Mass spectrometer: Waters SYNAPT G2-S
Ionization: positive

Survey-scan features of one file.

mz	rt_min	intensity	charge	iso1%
472.451	0.14	3.6e2	-	-
363.370	0.16	4.8e2	-	-
762.229	0.16	3.6e2	-	-
708.126	0.17	5.0e2	-	-
836.240	0.28	7.0e2	1	40
762.206	0.31	6.6e2	-	-
801.254	0.37	6.4e2	-	-
780.149	0.39	1.1e3	-	-
474.464	0.39	3.7e2	1	33
530.530	0.44	4.2e2	-	-
472.449	0.46	3.6e2	-	-
363.372	0.48	4.2e2	-	-
836.240	0.49	5.8e2	-	-
763.220	0.49	3.7e2	-	-
802.253	0.51	4.4e2	1	62
374.378	0.55	4.0e2	-	-
158.012	0.57	4.6e2	-	-
429.084	0.57	4.4e2	-	-
637.301	0.57	4.0e2	-	-
423.196	0.59	1.4e3	-	-
401.214	0.59	6.0e2	-	-
139.038	0.61	1.6e3	-	-
158.095	0.61	1.5e3	-	-
218.117	0.61	1.3e3	-	-
280.262	0.61	1.2e3	-	-
230.153	0.61	8.5e2	-	-
243.064	0.61	6.8e2	-	-
689.195	0.61	4.8e2	-	-
357.066	0.61	3.7e2	-	-
204.101	0.63	1.4e3	-	-
762.215	0.63	1.4e3	-	-
178.122	0.63	1.2e3	-	-
131.049	0.63	6.7e2	-	-
556.440	0.63	6.6e2	-	-
312.252	0.63	5.8e2	-	-
103.054	0.63	4.0e2	-	-
540.447	0.63	4.0e2	-	-
168.080	0.63	4.0e2	-	-
570.456	0.63	3.7e2	-	-
105.070	0.64	1.3e3	-	-
192.137	0.64	1.2e3	-	-
193.158	0.64	5.7e2	-	-
223.131	0.66	1.7e3	-	-
195.098	0.66	1.6e3	-	-
176.106	0.66	1.5e3	-	-
170.118	0.66	1.3e3	-	-
265.141	0.66	9.8e2	-	-
230.118	0.66	9.5e2	-	-
310.236	0.66	9.3e2	-	-
292.226	0.66	9.0e2	-	-
308.220	0.66	7.5e2	-	-
293.210	0.66	6.3e2	-	-
261.221	0.66	6.3e2	-	-
333.167	0.66	5.8e2	-	-
181.169	0.66	5.1e2	-	-
221.081	0.66	4.5e2	-	-
155.070	0.66	4.2e2	-	-
165.102	0.68	1.6e3	-	-
165.054	0.68	1.3e3	-	-
273.074	0.68	1.0e3	-	-
341.018	0.68	5.8e2	-	-
307.151	0.68	5.4e2	-	-
429.087	0.68	3.8e2	-	-
353.031	0.69	1.6e3	-	-
153.138	0.69	1.4e3	-	-
168.065	0.69	1.0e3	-	-
265.096	0.69	9.2e2	-	-
138.090	0.69	7.7e2	-	-
763.213	0.69	4.9e2	-	-
177.055	0.71	1.0e3	-	-
165.138	0.73	1.4e3	-	-
196.096	0.73	1.4e3	-	-
157.098	0.73	1.4e3	-	-
295.187	0.73	1.3e3	-	-
114.091	0.73	1.2e3	-	-
150.054	0.73	1.1e3	-	-
309.166	0.73	6.7e2	-	-
168.101	0.73	5.8e2	-	-
179.154	0.75	1.2e3	-	-
311.182	0.75	1.2e3	-	-
169.133	0.75	1.1e3	-	-
251.150	0.75	1.0e3	-	-
136.075	0.75	8.3e2	-	-
179.117	0.75	7.9e2	-	-
283.150	0.75	6.9e2	-	-
194.153	0.75	6.7e2	-	-
128.070	0.75	5.7e2	-	-
162.091	0.76	1.6e3	-	-
486.500	0.76	1.4e3	-	-
120.081	0.76	1.4e3	-	-
276.124	0.76	1.3e3	-	-
195.148	0.76	1.1e3	-	-
188.069	0.76	1.1e3	-	-
180.101	0.76	1.1e3	-	-
125.059	0.76	8.3e2	-	-
459.473	0.76	7.5e2	-	-
100.075	0.76	5.8e2	-	-
249.123	0.76	5.1e2	-	-
163.111	0.78	1.7e3	-	-
145.101	0.78	1.7e3	-	-
